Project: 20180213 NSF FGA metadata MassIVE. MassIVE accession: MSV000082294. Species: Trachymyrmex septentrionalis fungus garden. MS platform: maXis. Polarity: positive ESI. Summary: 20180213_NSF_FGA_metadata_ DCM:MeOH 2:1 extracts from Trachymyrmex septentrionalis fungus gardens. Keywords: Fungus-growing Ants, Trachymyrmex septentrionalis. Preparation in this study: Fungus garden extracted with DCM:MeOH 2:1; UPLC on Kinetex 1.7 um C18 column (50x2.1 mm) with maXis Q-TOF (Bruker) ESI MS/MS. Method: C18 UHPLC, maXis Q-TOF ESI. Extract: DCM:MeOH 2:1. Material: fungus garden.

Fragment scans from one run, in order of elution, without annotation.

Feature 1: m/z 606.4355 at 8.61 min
strong (>30%): 189.1290 190.1227 217.1257 235.1308 258.1489 276.1598 322.1679 336.1804 434.2952 435.2941

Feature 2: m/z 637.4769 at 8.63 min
strong (>30%): 223.1458 269.1491 335.2727 353.2055 381.2784 423.2848 423.3643 465.3345 553.4127 577.4535

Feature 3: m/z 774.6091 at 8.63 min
strong (>30%): 184.0739
medium (5-30%): 185.0797 265.1570 277.2638 294.2780 423.3690 576.5325 594.5523 613.5135 614.5190

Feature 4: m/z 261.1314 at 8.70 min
strong (>30%): 261.1320
medium (5-30%): 173.0834 184.1021 185.0972 217.1770 235.1457

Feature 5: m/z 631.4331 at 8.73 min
strong (>30%): 209.0811 631.4384
medium (5-30%): 171.1012 176.1547 217.1971 423.3671 424.3621
weak (<5%): 189.1250 295.1325 422.3499

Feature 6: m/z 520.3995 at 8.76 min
strong (>30%): 191.1070 250.1458 278.1396 520.4006
medium (5-30%): 149.0953 190.1240 205.1326 232.1306 296.1484 408.2759

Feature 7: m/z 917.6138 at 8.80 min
strong (>30%): 415.1736 471.2341 527.2991
medium (5-30%): 416.1761 472.2402 528.3001 581.2382 619.2845 637.2999 732.4087

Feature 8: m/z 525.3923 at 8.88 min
strong (>30%): 525.3936
medium (5-30%): 109.1041 205.1951
weak (<5%): 121.1038 161.1414 167.0352 235.2108 269.0858 507.3463 508.4173

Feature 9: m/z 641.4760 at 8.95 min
strong (>30%): 421.3501 422.3527 423.3680
medium (5-30%): 107.0870 147.1190 161.1304 175.1516 437.3474 639.4726 641.4727

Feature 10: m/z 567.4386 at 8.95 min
strong (>30%): 423.3571 567.4429
medium (5-30%): 97.1032 107.0870 135.0852 135.1165 189.1658 282.2774 424.3541 424.3770

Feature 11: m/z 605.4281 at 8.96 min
strong (>30%): 183.0646 445.3455 605.4222
medium (5-30%): 109.0775 140.1115 173.1331 183.0962 197.0798 602.4529 603.3997

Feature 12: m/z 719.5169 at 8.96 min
strong (>30%): 423.3576 437.3471 453.2173 579.3674 593.3788 594.3754 719.5190
medium (5-30%): 327.0758 454.2239 705.4999

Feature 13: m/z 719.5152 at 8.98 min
strong (>30%): 423.3604 437.3444 453.2226 719.5204
medium (5-30%): 187.1529 327.0753 438.3473 579.3628 580.3727 593.3875

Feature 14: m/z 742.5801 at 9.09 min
strong (>30%): 262.2520 276.2686 277.2703 281.0514 286.2737 299.0608 355.0707 359.0323 415.0361
medium (5-30%): 167.0543

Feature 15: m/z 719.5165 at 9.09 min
strong (>30%): 423.3713 453.2240 593.3801 719.5117
medium (5-30%): 327.0845 437.3496 454.2210 467.2395 579.3624 580.3692

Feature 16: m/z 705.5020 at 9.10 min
strong (>30%): 327.0771 437.3481 439.3597 453.2216 579.3593 705.5029
medium (5-30%): 423.3659 438.2835 563.4990 580.3495

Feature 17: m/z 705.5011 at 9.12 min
strong (>30%): 327.0832 421.3461 423.3562 453.2126 563.4994 579.3596 705.4921
medium (5-30%): 177.0899 454.2214 565.5158

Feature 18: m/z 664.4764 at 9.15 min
strong (>30%): 552.3593 664.4738
medium (5-30%): 225.1124 278.1408 290.2157 336.2222 437.3363 438.3457 440.2333 492.3569

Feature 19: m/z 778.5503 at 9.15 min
strong (>30%): 184.0740 593.3708 719.5108 720.5181
medium (5-30%): 423.3643 453.2107 579.3596 594.3826 721.5263 775.5390

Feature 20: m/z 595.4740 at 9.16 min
strong (>30%): 423.3657 424.3698
medium (5-30%): 107.0888 149.1337 175.1501 255.2119 259.2052 269.2299 405.3518
weak (<5%): 109.0999

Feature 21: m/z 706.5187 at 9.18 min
strong (>30%): 306.1305 327.0769 439.3571 453.2170 579.3600 594.3992 706.5110
medium (5-30%): 423.3598 437.3481 440.3680

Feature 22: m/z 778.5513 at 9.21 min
strong (>30%): 184.0744 579.3588 593.3785 719.5129 720.5219
medium (5-30%): 327.0822 423.3600 453.2224 594.3743 775.5849

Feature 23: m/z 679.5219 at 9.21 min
strong (>30%): 279.1349 335.1955 353.2059 391.2598 392.2675 423.3656 465.3358 595.4688
medium (5-30%): 191.1798 521.3911

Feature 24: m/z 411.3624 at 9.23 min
strong (>30%): 411.3581
medium (5-30%): 119.0846 121.1032 123.1173 133.1018 135.1206 157.1040 173.1345 313.2811 331.3047

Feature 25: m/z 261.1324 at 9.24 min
strong (>30%): 261.1314
medium (5-30%): 136.0653 160.1064 162.1026 184.0972 259.1140
weak (<5%): 237.0212

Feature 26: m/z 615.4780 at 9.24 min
strong (>30%): 169.0521 177.0905 337.2354
medium (5-30%): 169.0913 193.1194 195.0669 197.0857 237.1538 241.0708 469.3491

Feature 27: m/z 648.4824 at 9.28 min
strong (>30%): 169.0501 190.1234 245.1179 263.1316 286.1443 304.1558 322.1660 378.2259 607.4243
medium (5-30%): 364.3586

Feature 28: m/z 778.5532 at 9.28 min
strong (>30%): 593.3675 719.5140 720.5153
medium (5-30%): 184.0734 327.0718 423.3567 453.2145 579.3645 594.3768 775.5396

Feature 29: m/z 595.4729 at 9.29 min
strong (>30%): 423.3616
medium (5-30%): 123.1169 135.1189 189.1667 215.1778 273.2206 287.2364 405.3537 424.3699 595.4677

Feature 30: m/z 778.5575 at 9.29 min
strong (>30%): 579.3602 593.3748 719.5104 720.5247
medium (5-30%): 184.0737 423.3645 453.2189 467.2340 594.3754 721.5137

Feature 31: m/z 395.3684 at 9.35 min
strong (>30%): 145.1040 159.1157 312.3237 313.3337
medium (5-30%): 109.0998 119.0877 133.1025 149.1367 205.1978 395.3637

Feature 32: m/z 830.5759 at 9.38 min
strong (>30%): 830.5771
medium (5-30%): 334.1675 335.1672 544.2911 575.3495 598.4136 770.5500 771.5576 828.5546
weak (<5%): 658.4134

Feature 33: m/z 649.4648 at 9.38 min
strong (>30%): 213.0760 649.4609
medium (5-30%): 193.0556 266.1345 364.3584 405.3565 423.3565 537.3418 538.3573 647.4393

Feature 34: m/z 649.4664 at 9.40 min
strong (>30%): 647.4513 649.4622
medium (5-30%): 213.0751 225.1068 294.1363 423.3639 477.3190 537.3391 538.3370 589.4374

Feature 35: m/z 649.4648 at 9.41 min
strong (>30%): 649.4652
medium (5-30%): 195.0674 213.0782 365.1963 405.3585 477.3223 535.3224 537.3387 589.4440 647.4484

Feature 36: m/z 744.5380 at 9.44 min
strong (>30%): 742.5013 744.5378
medium (5-30%): 272.1248 290.1420 308.1522 309.1534 423.3595 572.3917 684.5148 741.4966

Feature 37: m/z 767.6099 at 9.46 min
strong (>30%): 290.1348 308.1482 423.3567 719.5128 765.5396
medium (5-30%): 453.2141 454.2159 579.3546 593.3737 706.4972

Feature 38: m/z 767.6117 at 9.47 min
strong (>30%): 195.0011 308.1544 309.1491 423.3666 719.5248 720.5123 765.5548
medium (5-30%): 424.3685 453.2260 749.5717

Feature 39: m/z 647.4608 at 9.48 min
strong (>30%): 225.1091 647.4606
medium (5-30%): 211.0578 226.1100 445.3418
weak (<5%): 212.0590 423.3662 475.3104 535.3361 645.4982

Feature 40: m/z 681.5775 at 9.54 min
strong (>30%): 175.1508 262.1056 264.1278 423.3546
medium (5-30%): 121.1002 137.1345 143.0951 280.1139 425.3079 678.4124

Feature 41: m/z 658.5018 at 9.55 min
strong (>30%): 658.5006
medium (5-30%): 546.3757 547.3873 656.4890
weak (<5%): 191.1796 407.3614 432.2311 434.2545 544.3668 619.4738

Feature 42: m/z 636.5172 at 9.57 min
strong (>30%): 264.1257
medium (5-30%): 190.1238 192.1394 208.1295 211.0960 218.1202 236.1272 265.1259 282.1363 605.4495

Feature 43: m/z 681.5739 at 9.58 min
strong (>30%): 191.1817 264.1239 423.3598 424.3631 647.4722 679.4808
medium (5-30%): 199.1512 211.1348 245.2297 648.4745

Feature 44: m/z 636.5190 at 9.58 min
strong (>30%): 190.1256 264.1246
medium (5-30%): 163.1121 165.1249 192.1349 211.0934 218.1217 265.1257 605.4573 633.5046

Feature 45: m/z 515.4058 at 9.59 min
strong (>30%): 483.3830 484.3839 515.4045
medium (5-30%): 95.0859 167.9966 174.1413 207.0924 230.1599 234.1781 485.4020

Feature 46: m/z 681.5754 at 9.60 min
strong (>30%): 423.3637
medium (5-30%): 99.0836 121.1032 123.0868 179.1782 191.1823 241.1083 255.2123 648.4792 679.4981

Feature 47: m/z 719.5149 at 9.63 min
strong (>30%): 327.0814 453.2231 579.3555 593.3771 594.3793 719.5236
medium (5-30%): 421.3452 423.3698 454.2276 467.2348

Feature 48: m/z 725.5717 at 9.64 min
strong (>30%): 423.3585 437.3410
medium (5-30%): 307.1940 341.2379 427.3200 438.3429 439.3534 467.3187 469.3316 666.5234

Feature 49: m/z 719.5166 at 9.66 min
strong (>30%): 327.0746 453.2185 579.3619 593.3804 719.5177
medium (5-30%): 423.3672 467.2375 594.3732 595.3793 717.5616

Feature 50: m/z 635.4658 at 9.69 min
strong (>30%): 197.0795 603.4374 604.4404 635.4659
medium (5-30%): 198.0827 211.1013 228.0912 605.4407 632.4885 633.4686

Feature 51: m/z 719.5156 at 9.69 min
strong (>30%): 453.2202 579.3651 593.3831 719.5206
medium (5-30%): 149.1335 327.0789 423.3664 454.2262 467.2400 580.3601

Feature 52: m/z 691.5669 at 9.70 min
strong (>30%): 423.3613 424.3693
medium (5-30%): 191.1791 211.0948 405.3474 406.3581 407.3591 425.3712 617.4545 618.4574

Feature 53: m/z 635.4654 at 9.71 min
strong (>30%): 197.0800 423.3637 603.4393 635.4579
medium (5-30%): 109.1047 281.2254 405.3567 604.4487 632.4084 633.4452

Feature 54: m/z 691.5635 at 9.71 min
strong (>30%): 423.3627
medium (5-30%): 175.1478 191.1785 211.0949 405.3541 424.3654 425.3691 617.4503 618.4549 647.4694

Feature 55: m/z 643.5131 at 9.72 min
strong (>30%): 177.0887 337.2339
medium (5-30%): 193.1198 338.2384 423.3641 424.3627 497.3811 498.3814
weak (<5%): 189.1634 353.2689

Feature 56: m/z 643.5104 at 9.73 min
strong (>30%): 177.0893 193.1222 337.2339
medium (5-30%): 179.1010 265.1734 338.2344 406.3595 424.3663 497.3807 498.3759

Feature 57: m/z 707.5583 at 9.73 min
strong (>30%): 437.3418 438.3428
medium (5-30%): 225.1121 267.1188 423.3627 424.3698 439.3528 453.3376 594.3965 705.5023

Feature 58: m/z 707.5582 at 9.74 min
strong (>30%): 423.3629 437.3410 438.3428
medium (5-30%): 225.1115 267.1971 424.3632 453.3352 647.4711
weak (<5%): 439.3592 594.3973

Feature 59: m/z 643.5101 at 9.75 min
strong (>30%): 177.0888 193.1180 337.2340
medium (5-30%): 194.1025 338.2329 424.3614 425.3692 497.3806 498.3897 640.9170

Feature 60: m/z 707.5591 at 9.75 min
strong (>30%): 423.3636 437.3436
medium (5-30%): 225.1112 267.1975 424.3673 438.3467 453.3359
weak (<5%): 405.3581 425.3669 439.3502
